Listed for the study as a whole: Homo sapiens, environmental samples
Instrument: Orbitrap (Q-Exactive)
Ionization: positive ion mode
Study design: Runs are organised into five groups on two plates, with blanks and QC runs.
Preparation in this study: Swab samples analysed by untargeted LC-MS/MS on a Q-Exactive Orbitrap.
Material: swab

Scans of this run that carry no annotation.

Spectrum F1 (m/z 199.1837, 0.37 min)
#|Peak m/z|Int.
1|199.1811|100
2|181.1607|10
3|181.0894|8
4|169.0516|10
5|163.1502|10
6|151.9881|6
7|121.1022|8
8|121.0898|5
9|114.0566|31
10|112.1219|7
11|111.1184|62
12|111.0817|6
13|107.0871|12
14|100.9887|5
15|100.0772|68
16|97.1027|8
17|97.0660|11
18|95.0868|13
19|93.0711|11
20|85.1023|6
21|85.0661|9
22|83.0869|34
23|81.0711|28
24|79.0555|5

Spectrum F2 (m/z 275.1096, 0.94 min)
#|Peak m/z|Int.
1|275.1098|100
2|259.1183|3
3|257.1892|1
4|257.0138|1
5|253.8809|6
6|241.1093|1
7|231.0875|1
8|229.1214|1
9|218.9980|1
10|217.1075|5
11|216.1263|4
12|215.9034|1
13|203.1398|1
14|203.0895|2
15|203.0244|1
16|197.8934|2
17|186.9704|1
18|181.0876|1
19|169.0872|1
20|151.0769|1
21|143.1081|1
22|143.0826|2
23|135.0815|1
24|132.1034|4
25|129.1042|1
26|125.0972|1
27|125.0611|1
28|116.0707|14
29|115.0881|4
30|110.0720|1
31|109.0661|1
32|99.0458|1
33|95.0869|1
34|95.0502|1
35|86.0978|4
36|83.0501|1

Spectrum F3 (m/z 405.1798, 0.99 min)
#|Peak m/z|Int.
1|359.1738|10
2|341.1694|6
3|323.1571|4
4|303.0866|11
5|264.0860|3
6|263.0802|16
7|246.0726|11
8|245.0696|100
9|245.0473|5
10|235.0884|6
11|227.0946|6
12|227.0589|12
13|218.0812|6
14|217.0746|54
15|209.0822|3
16|199.0641|31
17|188.0704|12
18|181.0531|7
19|167.0725|5
20|151.0409|6
21|139.0397|2
22|125.0972|2
23|123.0449|3
24|104.0714|2

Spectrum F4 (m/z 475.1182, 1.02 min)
#|Peak m/z|Int.
1|475.1203|100
2|286.8713|4
3|249.0630|7
4|215.0387|4
5|188.0724|13
6|183.1003|4
7|159.0772|11
8|140.0682|33
9|140.0594|6
10|125.0970|6
11|114.0925|8
12|110.0997|3

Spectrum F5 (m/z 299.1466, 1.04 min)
#|Peak m/z|Int.
1|299.1459|100
2|283.0438|1
3|281.1409|9
4|281.1065|2
5|277.0287|1
6|241.1053|7
7|240.1298|3
8|239.1502|3
9|239.1290|14
10|237.0254|4
11|216.0584|1
12|215.9049|1
13|205.0410|3
14|205.0217|1
15|199.0961|1
16|199.0668|1
17|195.1040|1
18|187.0298|2
19|186.0241|1
20|155.9754|1
21|151.0404|1
22|143.1084|1
23|139.0510|1
24|139.0408|1
25|137.0610|1
26|133.0868|3
27|127.0770|1
28|116.0714|1
29|115.0881|1
30|114.0916|10
31|109.0662|2
32|107.0867|2
33|99.0451|1
34|95.0504|2
35|89.0612|4
36|86.0977|2

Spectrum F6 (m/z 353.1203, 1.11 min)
#|Peak m/z|Int.
1|353.1205|100
2|336.9237|1
3|308.9028|3
4|277.8499|2
5|255.1039|2
6|254.7722|2
7|239.0912|2
8|156.0782|2
9|143.1187|5
10|140.0700|7
11|139.0518|2
12|130.0663|2
13|120.0820|2
14|86.0976|2

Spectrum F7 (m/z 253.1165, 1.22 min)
#|Peak m/z|Int.
1|237.1119|4
2|236.1145|11
3|235.1079|85
4|232.0310|7
5|231.9364|8
6|231.0347|7
7|223.0961|5
8|213.9260|26
9|213.0241|7
10|211.0065|4
11|209.1401|3
12|208.9865|3
13|195.1022|8
14|194.0902|13
15|193.0835|100
16|188.0394|3
17|166.0898|3
18|165.0927|3
19|151.0780|3
20|139.0399|3
21|137.0610|3
22|133.0873|2
23|123.0815|3
24|123.0451|3
25|121.0398|22
26|109.0659|6
27|103.0402|3
28|99.0453|4
29|97.0664|7
30|95.0867|3
31|95.0506|8
32|90.9777|3
33|89.0612|3
34|87.0449|2
35|84.9610|3
36|81.0712|3

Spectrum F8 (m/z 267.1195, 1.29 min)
#|Peak m/z|Int.
1|263.0253|10
2|251.1293|6
3|251.0908|4
4|249.1234|5
5|246.0162|9
6|245.8891|5
7|245.0104|100
8|244.8856|44
9|243.8933|5
10|234.9048|13
11|227.0035|12
12|216.8938|14
13|209.0816|35
14|209.0600|11
15|207.1024|18
16|199.0280|7
17|139.0514|8
18|131.9757|5
19|123.0449|4
20|113.9638|20
21|111.0812|4
22|109.0659|5
23|103.0400|5
24|99.0453|5
25|95.0868|9
26|95.0501|4
27|90.9490|5
28|81.0712|4

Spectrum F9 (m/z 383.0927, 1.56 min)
#|Peak m/z|Int.
1|383.0930|100
2|344.0027|9
3|338.2114|3
4|323.1496|2
5|318.9850|2
6|290.1825|2
7|275.7438|2
8|253.1414|3
9|252.1342|34
10|249.0777|2
11|246.9959|3
12|237.9589|3
13|234.1273|8
14|233.0456|8
15|221.0802|2
16|215.0346|6
17|187.1351|2
18|183.1017|2
19|169.1252|2
20|166.0875|2
21|163.0407|3
22|140.0683|22
23|139.0513|2
24|139.0406|2
25|129.8313|2
26|123.0451|2
27|120.0822|2
28|114.0598|1
29|95.0502|2
30|85.0298|3
31|84.0822|2

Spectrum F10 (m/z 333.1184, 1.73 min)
#|Peak m/z|Int.
1|333.1151|100
2|303.1420|25
3|288.0991|4
4|283.0959|3
5|276.1129|4
6|275.1097|24
7|168.0737|10
8|167.0703|93
9|139.0392|3
10|138.0631|7
11|137.0597|79
12|123.0445|2

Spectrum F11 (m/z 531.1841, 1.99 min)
#|Peak m/z|Int.
1|531.1835|100
2|452.2286|3
3|451.2151|11
4|396.0868|1
5|393.2114|1
6|369.6844|1
7|336.7344|1
8|227.0941|1
9|207.1405|1
10|203.1424|4
11|173.1306|2
12|167.0717|1
13|140.0697|2
14|139.0404|1
15|123.0451|2
16|119.0864|1
17|108.1447|1
18|86.1076|1
19|86.0978|4
20|84.0820|1

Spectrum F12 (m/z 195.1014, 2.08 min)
#|Peak m/z|Int.
1|195.1040|100
2|179.1093|28
3|179.0706|18
4|177.0909|42
5|163.0753|15
6|159.0827|16
7|153.0909|29
8|151.1138|16
9|151.0758|24
10|151.0391|15
11|149.0961|40
12|139.0391|24
13|138.0678|19
14|137.0962|48
15|137.0599|30
16|135.0805|100
17|135.0442|21
18|133.1013|22
19|131.0856|18
20|123.0822|24
21|121.1014|16
22|119.0857|22
23|113.9640|27
24|109.1016|19
25|109.0651|36
26|107.0859|40
27|107.0495|23
28|105.0702|21
29|99.0445|23
30|97.0653|14
31|97.0299|19
32|95.0861|20
33|95.0497|28
34|93.0704|34
35|91.0547|15
36|81.0705|19

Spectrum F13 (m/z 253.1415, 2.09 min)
#|Peak m/z|Int.
1|253.1450|100
2|237.1115|10
3|235.1358|9
4|235.0954|7
5|223.0962|11
6|219.1018|8
7|217.1250|4
8|207.1039|4
9|195.1010|7
10|193.0880|5
11|191.1065|5
12|189.1304|4
13|177.0910|7
14|175.1143|7
15|159.0826|7
16|153.0927|4
17|151.0772|4
18|149.0961|6
19|147.0821|4
20|145.1030|4
21|135.0806|6
22|131.0872|4
23|127.0770|4
24|125.0976|4
25|125.0599|9
26|123.0806|9
27|121.0652|4
28|119.0857|5
29|111.0807|5
30|111.0456|4
31|109.0651|11
32|107.0870|5
33|99.0444|12
34|95.0861|6
35|95.0496|7
36|93.0714|5

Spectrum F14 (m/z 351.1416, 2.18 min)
#|Peak m/z|Int.
1|351.1469|100
2|335.1891|3
3|335.1509|1
4|333.1755|1
5|293.1414|4
6|250.0820|3
7|193.0639|1
8|165.0933|2
9|163.0774|1
10|159.1158|1
11|153.0922|1
12|149.0975|1
13|141.0921|1
14|139.0522|2
15|135.0820|2
16|127.0768|1
17|125.0973|2
18|125.0613|1
19|123.0821|3
20|123.0457|3
21|121.0657|1
22|121.0412|2
23|119.0871|1
24|111.0820|2
25|109.0665|3
26|107.0871|2
27|107.0498|3
28|99.0456|3
29|95.0868|1
30|95.0506|2
31|93.0711|2
32|86.0975|2
33|85.0660|1
34|85.0296|1
35|83.0503|2
36|81.0713|2

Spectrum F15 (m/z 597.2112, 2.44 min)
#|Peak m/z|Int.
1|597.2101|100
2|499.2126|1
3|417.1564|1
4|367.1375|1
5|323.1124|1
6|319.0798|1
7|279.0821|1
8|275.0476|1
9|233.0804|1
10|205.0471|5
11|184.1718|1
12|181.0494|4
13|167.0703|2

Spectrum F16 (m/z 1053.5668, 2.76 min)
#|Peak m/z|Int.
1|1053.5653|100

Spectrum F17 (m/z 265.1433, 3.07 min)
#|Peak m/z|Int.
1|265.1462|100
2|249.1519|30
3|249.1160|25
4|247.1380|20
5|233.1147|16
6|231.1414|18
7|209.1171|19
8|207.1014|13
9|205.1220|20
10|191.1064|17
11|187.1122|12
12|173.0598|15
13|167.1067|15
14|165.0908|13
15|161.0983|14
16|159.1166|13
17|151.0772|13
18|149.0962|19
19|145.1012|18
20|135.0822|20
21|131.0872|15
22|125.0963|18
23|123.0805|21
24|121.1014|16
25|121.0651|17
26|119.0856|19
27|111.0806|17
28|109.1015|15
29|109.0651|23
30|107.0858|21
31|99.0445|37
32|97.0652|14
33|95.0870|15
34|95.0496|23
35|93.0713|19
36|81.0705|15

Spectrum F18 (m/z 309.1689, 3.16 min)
#|Peak m/z|Int.
1|309.1673|100
2|291.1998|8
3|275.2047|8
4|205.1224|6
5|189.1273|6
6|165.1274|6
7|165.0910|7
8|163.1116|9
9|155.1065|7
10|151.1117|8
11|149.0961|7
12|147.1168|7
13|145.1011|9
14|137.0978|9
15|135.0805|8
16|133.1012|9
17|127.1118|11
18|127.0755|9
19|125.0962|16
20|123.0806|14
21|121.1014|11
22|119.0858|9
23|111.0807|7
24|109.1015|9
25|109.0651|12
26|107.0858|13
27|105.0713|6
28|101.0612|6
29|99.0808|9
30|99.0444|17
31|97.0652|7
32|95.0860|9
33|95.0496|7
34|93.0713|10
35|85.0653|7
36|81.0705|9

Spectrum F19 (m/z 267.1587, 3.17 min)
#|Peak m/z|Int.
1|267.1571|100
2|251.1640|12
3|249.1488|21
4|233.1533|20
5|231.1380|13
6|209.1168|21
7|191.1067|15
8|189.1272|13
9|183.1015|43
10|167.1067|11
11|165.0910|14
12|163.1140|12
13|152.0831|12
14|151.0752|18
15|149.0963|12
16|147.1169|11
17|145.1011|14
18|135.0805|11
19|133.1012|11
20|127.1119|14
21|123.1170|14
22|123.0806|25
23|121.1028|14
24|121.0651|11
25|119.0857|16
26|111.0807|11
27|109.0651|16
28|107.0858|15
29|105.0701|13
30|105.0338|18
31|99.0444|22
32|95.0860|17
33|95.0495|12
34|93.0703|13
35|85.0653|12
36|81.0705|17

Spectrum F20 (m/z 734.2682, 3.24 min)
#|Peak m/z|Int.
1|343.1018|6
2|325.0912|6
3|199.0600|8
4|182.0529|11
5|181.0495|100
6|155.0705|3
7|140.0486|2
8|137.0598|3
9|133.0859|2
10|131.0857|2
11|95.0496|3
12|89.0612|3
13|83.0498|3
14|81.0341|7
15|79.0549|3

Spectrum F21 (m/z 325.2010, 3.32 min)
#|Peak m/z|Int.
1|325.2046|80
2|307.1930|30
3|291.2001|37
4|289.1840|34
5|183.1016|32
6|165.0909|34
7|163.1116|33
8|155.1066|36
9|153.0909|36
10|151.1118|32
11|149.0962|33
12|137.0960|36
13|137.0598|48
14|135.0805|44
15|133.1014|36
16|131.0492|48
17|127.1134|37
18|125.0962|58
19|123.0821|62
20|121.1029|34
21|121.0649|34
22|119.0857|36
23|111.0807|36
24|109.1015|30
25|109.0651|66
26|107.0858|62
27|107.0495|100
28|99.0808|32
29|99.0444|82
30|97.0652|40
31|95.0860|46
32|95.0496|34
33|93.0703|45
34|85.0653|30
35|83.0496|32
36|81.0704|36

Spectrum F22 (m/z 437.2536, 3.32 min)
#|Peak m/z|Int.
1|437.2507|100
2|421.2632|3
3|419.2414|5
4|403.2426|2
5|393.2309|2
6|377.2337|3
7|245.1380|4
8|167.1090|2
9|167.0699|3
10|165.0916|3
11|161.0982|2
12|153.0929|2
13|151.1135|2
14|149.0964|3
15|141.0928|3
16|139.0771|3
17|137.0612|2
18|135.0820|2
19|133.1029|2
20|133.0875|2
21|125.0963|5
22|125.0612|2
23|123.0805|4
24|123.0430|3
25|121.0662|2
26|119.0870|2
27|111.0808|4
28|109.0650|5
29|107.0871|4
30|99.0445|5
31|97.0652|4
32|95.0860|4
33|95.0496|3
34|93.0703|3
35|89.0603|3
36|85.0663|2

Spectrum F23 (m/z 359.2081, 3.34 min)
#|Peak m/z|Int.
1|359.2134|55
2|325.2064|34
3|279.1955|38
4|209.1535|48
5|181.0885|30
6|181.0496|77
7|175.0989|32
8|167.0703|64
9|155.1067|32
10|153.0911|29
11|153.0552|32
12|143.0704|77
13|137.0599|30
14|135.0804|36
15|133.1014|33
16|127.1122|29
17|127.0755|35
18|125.0963|85
19|125.0599|45
20|123.0806|46
21|111.0808|63
22|109.1028|32
23|109.0651|47
24|107.0870|53
25|107.0495|39
26|105.0714|29
27|101.0601|33
28|99.0445|100
29|97.1017|48
30|97.0652|41
31|95.0871|40
32|95.0507|39
33|93.0714|50
34|83.0861|82
35|81.0704|28
36|79.0549|35

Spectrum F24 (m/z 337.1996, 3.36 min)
#|Peak m/z|Int.
1|337.1979|100
2|319.1957|3
3|279.1618|5
4|265.1458|4
5|183.1024|3
6|165.0907|4
7|163.1141|4
8|161.0986|4
9|155.1087|3
10|153.0930|5
11|151.0754|4
12|149.0961|6
13|149.0581|4
14|135.0804|6
15|133.1012|4
16|127.1119|4
17|127.0771|4
18|125.0964|6
19|125.0599|4
20|123.0807|6
21|121.1013|5
22|119.0873|4
23|113.0600|3
24|111.0807|4
25|109.1014|4
26|109.0664|6
27|107.0871|6
28|107.0495|3
29|105.0703|3
30|99.0445|8
31|97.0662|4
32|95.0871|6
33|95.0496|5
34|93.0704|5
35|85.0661|3
36|81.0704|5

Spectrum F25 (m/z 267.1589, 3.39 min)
#|Peak m/z|Int.
1|267.1571|100
2|249.1529|45
3|231.1380|28
4|209.1208|32
5|205.1258|16
6|191.1097|29
7|189.1304|21
8|183.1046|31
9|173.0989|17
10|167.1092|17
11|165.0935|21
12|163.1143|18
13|149.0983|22
14|147.1190|19
15|145.1033|16
16|135.0824|20
17|127.0772|15
18|125.0979|21
19|125.0616|15
20|123.0824|29
21|121.1030|26
22|121.0667|15
23|119.0860|18
24|111.0822|20
25|109.1029|16
26|109.0665|27
27|107.0873|31
28|105.0716|17
29|101.0614|19
30|99.0457|34
31|97.0665|21
32|95.0872|33
33|95.0507|18
34|93.0715|30
35|85.0664|19
36|81.0714|28

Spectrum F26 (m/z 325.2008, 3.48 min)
#|Peak m/z|Int.
1|325.2035|100
2|309.1746|30
3|307.1953|30
4|289.1844|33
5|183.1016|59
6|165.0907|30
7|163.1118|33
8|163.0753|36
9|153.0931|34
10|151.0752|34
11|149.0963|34
12|139.0754|33
13|137.0962|33
14|137.0615|47
15|135.0821|38
16|133.1013|31
17|127.1119|32
18|127.0754|32
19|125.0962|49
20|123.0806|63
21|121.1013|39
22|119.0859|36
23|111.0807|32
24|109.1015|31
25|109.0652|58
26|107.0871|46
27|99.0809|38
28|99.0445|61
29|97.0652|39
30|95.0861|48
31|95.0496|34
32|93.0704|51
33|91.0546|58
34|86.0970|64
35|83.0497|48
36|81.0704|38

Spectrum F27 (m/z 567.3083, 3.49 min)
#|Peak m/z|Int.
1|550.3249|31
2|549.3026|51
3|509.2719|42
4|451.2347|32
5|409.2204|50
6|351.1774|95
7|335.1887|32
8|309.1664|54
9|307.1566|32
10|299.1108|83
11|293.1775|88
12|293.1414|31
13|265.1415|65
14|251.1297|63
15|184.0732|100
16|181.0493|80
17|167.0723|98
18|165.0902|44
19|151.0767|36
20|151.0407|35
21|149.0980|37
22|140.0683|69
23|137.0597|81
24|133.0861|54
25|125.0977|34
26|123.0820|30
27|123.0448|45
28|121.1028|34
29|109.0664|37
30|107.0861|43
31|107.0506|30
32|104.1086|35
33|99.0454|36
34|95.0506|34
35|89.0602|87
36|81.0713|37

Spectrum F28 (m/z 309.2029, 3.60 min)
#|Peak m/z|Int.
1|291.2002|74
2|267.1018|33
3|235.0753|75
4|211.0756|34
5|205.1221|34
6|163.1117|48
7|162.0675|86
8|161.0596|54
9|153.0909|32
10|151.1138|33
11|147.1168|32
12|147.0804|45
13|147.0442|34
14|137.0597|100
15|135.0806|37
16|133.1030|33
17|133.0649|83
18|127.1119|33
19|127.0754|36
20|125.0962|50
21|123.0806|60
22|121.1014|40
23|119.0858|41
24|109.1028|34
25|109.0652|50
26|107.0859|49
27|107.0495|75
28|105.0702|51
29|99.0809|33
30|99.0445|89
31|95.0860|48
32|95.0506|35
33|93.0703|49
34|85.0654|33
35|83.0506|41
36|81.0713|37

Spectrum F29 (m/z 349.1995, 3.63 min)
#|Peak m/z|Int.
1|349.1986|100
2|333.2049|6
3|331.1891|3
4|315.2010|3
5|293.1742|4
6|291.1617|3
7|233.1153|4
8|209.1170|4
9|190.0964|4
10|183.1018|5
11|175.0730|8
12|167.1068|2
13|165.0909|3
14|163.1119|3
15|153.0911|3
16|149.0961|3
17|147.1168|2
18|147.0808|3
19|145.1013|2
20|135.0823|4
21|133.1013|2
22|133.0643|4
23|125.0963|5
24|125.0613|2
25|123.0805|3
26|121.1029|2
27|119.0858|3
28|111.0809|3
29|109.0651|4
30|107.0859|4
31|101.0602|4
32|99.0445|6
33|95.0860|3
34|93.0704|4
35|85.0663|2
36|81.0705|3

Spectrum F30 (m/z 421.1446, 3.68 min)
#|Peak m/z|Int.
1|421.1461|100
2|403.2543|2
3|305.1409|2
4|279.1611|1
5|229.1468|4
6|207.1030|2
7|177.0929|1
8|175.1139|1
9|167.0705|2
10|165.0932|2
11|163.1140|1
12|153.0929|2
13|151.0771|1
14|149.0962|2
15|137.0980|2
16|137.0613|1
17|135.0803|2
18|125.0978|3
19|125.0614|1
20|123.0821|3
21|123.0436|4
22|121.1029|2
23|121.0663|1
24|119.0870|2
25|111.0819|2
26|109.1029|2
27|109.0650|3
28|107.0871|3
29|99.0456|3
30|97.0653|2
31|95.0871|3
32|95.0496|2
33|93.0713|3
34|85.0661|2
35|83.0506|2
36|81.0712|2

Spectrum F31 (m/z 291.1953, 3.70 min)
#|Peak m/z|Int.
1|275.2049|65
2|275.1684|37
3|273.1863|94
4|165.0911|40
5|163.1118|54
6|161.0959|37
7|159.1170|41
8|153.0931|38
9|151.1118|45
10|149.0962|86
11|147.1171|68
12|145.1012|45
13|137.0962|42
14|135.0805|71
15|133.1016|51
16|133.0651|37
17|131.0857|40
18|127.1118|53
19|125.0963|94
20|123.0822|66
21|121.1028|51
22|119.0856|73
23|111.0807|38
24|109.1015|55
25|109.0651|68
26|107.0859|100
27|107.0496|38
28|105.0715|50
29|99.0808|48
30|99.0445|75
31|97.1018|46
32|97.0662|39
33|95.0860|81
34|95.0496|47
35|93.0714|73
36|81.0704|70

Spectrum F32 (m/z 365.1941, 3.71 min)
#|Peak m/z|Int.
1|365.1986|100
2|349.2053|12
3|347.1889|9
4|335.0926|7
5|267.1566|8
6|265.1408|11
7|209.1165|7
8|198.1126|15
9|183.1021|7
10|168.0738|9
11|167.1066|7
12|167.0705|12
13|165.0905|7
14|153.0913|8
15|151.1119|13
16|149.0981|13
17|137.0962|9
18|135.0806|12
19|133.1015|8
20|125.0965|10
21|125.0614|7
22|123.0808|15
23|123.0443|7
24|119.0860|12
25|111.0809|9
26|109.1016|9
27|109.0651|16
28|107.0859|15
29|105.0715|7
30|99.0445|23
31|97.0653|7
32|95.0861|11
33|95.0507|12
34|93.0704|11
35|83.0498|8
36|81.0713|14

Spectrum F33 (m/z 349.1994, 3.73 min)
#|Peak m/z|Int.
1|349.1986|100
2|333.2114|5
3|331.1952|2
4|315.1945|2
5|293.1740|2
6|291.1621|1
7|251.1253|3
8|209.1167|2
9|205.1224|2
10|189.1274|3
11|183.1019|3
12|175.0737|2
13|167.1091|2
14|165.0909|2
15|149.0980|3
16|147.1169|2
17|147.0796|1
18|145.1013|2
19|135.0806|2
20|133.1012|2
21|125.0963|5
22|125.0599|2
23|123.0807|3
24|121.1015|2
25|119.0873|2
26|111.0809|2
27|109.0651|3
28|107.0871|3
29|105.0702|2
30|101.0602|2
31|99.0445|5
32|97.0653|2
33|95.0860|2
34|95.0496|2
35|93.0704|2
36|81.0713|1

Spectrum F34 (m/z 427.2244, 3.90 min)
#|Peak m/z|Int.
1|427.2281|100
2|375.2568|5
3|275.1321|7
4|223.1362|7
5|209.1170|4
6|205.1220|5
7|189.1146|5
8|183.1013|6
9|167.1090|5
10|165.0932|5
11|163.1119|5
12|153.0912|6
13|149.0960|5
14|145.1013|4
15|143.1066|5
16|139.0754|5
17|137.0979|4
18|133.1029|5
19|127.1119|6
20|127.0754|5
21|125.0962|14
22|123.0822|8
23|123.0442|7
24|121.1015|6
25|119.0858|5
26|111.0820|6
27|109.1028|5
28|109.0651|9
29|107.0858|11
30|99.0445|14
31|97.0651|6
32|95.0870|7
33|95.0496|6
34|93.0713|8
35|83.0497|7
36|81.0713|6

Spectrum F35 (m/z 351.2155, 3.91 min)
#|Peak m/z|Int.
1|351.2142|100
2|333.2105|7
3|315.1999|4
4|209.1203|6
5|183.1015|5
6|167.1089|5
7|165.0907|6
8|163.1118|5
9|153.0930|4
10|151.1136|4
11|151.0753|4
12|149.0965|5
13|147.1188|4
14|145.1013|5
15|137.0963|4
16|135.0804|4
17|133.1013|4
18|127.0770|3
19|125.0964|7
20|123.0820|7
21|121.1014|6
22|119.0857|6
23|111.0808|6
24|109.1016|4
25|109.0652|7
26|107.0860|9
27|105.0715|4
28|99.0820|4
29|99.0445|10
30|97.0653|4
31|95.0871|7
32|95.0506|4
33|93.0704|7
34|85.0662|5
35|83.0496|3
36|81.0704|6

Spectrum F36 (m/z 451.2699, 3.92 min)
#|Peak m/z|Int.
1|451.2684|100
2|433.2587|7
3|419.2415|4
4|393.2239|4
5|351.2147|3
6|335.1880|4
7|309.1663|7
8|291.1616|3
9|251.1251|3
10|249.1461|6
11|235.0940|2
12|193.1209|3
13|191.1052|3
14|183.1039|2
15|165.0906|5
16|149.0963|3
17|145.1030|2
18|137.0961|3
19|137.0599|5
20|133.1029|2
21|125.0964|6
22|125.0598|3
23|123.0806|3
24|123.0441|4
25|121.1012|3
26|119.0873|3
27|111.0809|2
28|109.1027|3
29|109.0652|4
30|107.0859|4
31|99.0445|6
32|95.0870|3
33|95.0497|3
34|93.0703|4
35|85.0654|2
36|81.0705|3

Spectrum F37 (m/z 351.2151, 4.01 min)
#|Peak m/z|Int.
1|351.2142|100
2|333.2108|6
3|315.2006|3
4|293.1779|3
5|289.0779|3
6|209.1177|3
7|183.1042|3
8|165.0911|3
9|163.1138|3
10|153.0912|3
11|149.0963|3
12|141.0908|3
13|137.0963|3
14|135.0805|4
15|133.1013|4
16|127.1119|3
17|125.0964|5
18|123.0820|5
19|121.1015|5
20|121.0651|3
21|119.0857|5
22|113.0964|4
23|111.0807|3
24|109.1016|5
25|109.0653|5
26|107.0858|7
27|105.0714|3
28|99.0810|3
29|99.0445|7
30|97.0652|3
31|95.0859|9
32|95.0506|5
33|93.0713|5
34|85.0653|3
35|83.0505|3
36|81.0706|5

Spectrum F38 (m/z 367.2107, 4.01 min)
#|Peak m/z|Int.
1|367.2084|100
2|349.2014|15
3|331.1953|10
4|223.1326|13
5|205.1223|11
6|183.1019|10
7|167.1092|10
8|165.1298|10
9|165.0910|10
10|163.1122|13
11|153.0931|9
12|151.1121|10
13|149.0960|11
14|147.1190|9
15|145.1030|11
16|139.1116|9
17|139.0754|10
18|137.0979|12
19|135.0802|17
20|133.1012|13
21|125.0965|17
22|123.0805|15
23|121.1027|11
24|111.0807|14
25|109.1015|13
26|109.0651|19
27|107.0859|24
28|105.0715|9
29|99.0445|64
30|97.0653|11
31|95.0860|18
32|95.0496|12
33|93.0704|19
34|85.0653|9
35|81.0706|14
36|79.0549|10

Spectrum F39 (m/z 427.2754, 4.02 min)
#|Peak m/z|Int.
1|427.2795|100
2|380.2798|16
3|258.1701|15
4|213.1115|10
5|167.1066|11
6|165.0912|10
7|163.1117|12
8|155.1065|13
9|153.0910|12
10|149.0963|13
11|143.1086|11
12|140.1452|18
13|135.0823|10
14|133.1013|14
15|127.1118|12
16|127.0770|13
17|125.0964|30
18|123.1169|28
19|123.0808|18
20|123.0443|20
21|121.1014|16
22|119.0858|15
23|111.0809|10
24|109.1015|16
25|109.0651|16
26|107.0859|26
27|105.0702|11
28|101.0601|28
29|99.0445|25
30|97.0654|10
31|95.0870|18
32|95.0497|12
33|93.0704|20
34|85.0653|12
35|83.0497|21
36|81.0705|23

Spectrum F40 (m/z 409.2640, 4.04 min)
#|Peak m/z|Int.
1|409.2633|100
2|335.2253|13
3|223.1322|12
4|205.1220|14
5|195.1000|11
6|183.1013|12
7|165.0910|16
8|163.1117|16
9|155.1065|18
10|153.0907|13
11|149.0963|16
12|145.1030|12
13|141.0928|12
14|135.0806|16
15|133.1029|14
16|127.1118|22
17|127.0770|13
18|125.0963|31
19|123.0805|26
20|121.1014|15
21|121.0648|11
22|119.0858|14
23|111.0810|14
24|109.1015|20
25|109.0652|25
26|107.0859|30
27|101.0601|21
28|99.0811|11
29|99.0445|33
30|97.0652|12
31|95.0859|20
32|95.0497|16
33|93.0705|20
34|85.0653|20
35|83.0497|18
36|81.0704|18
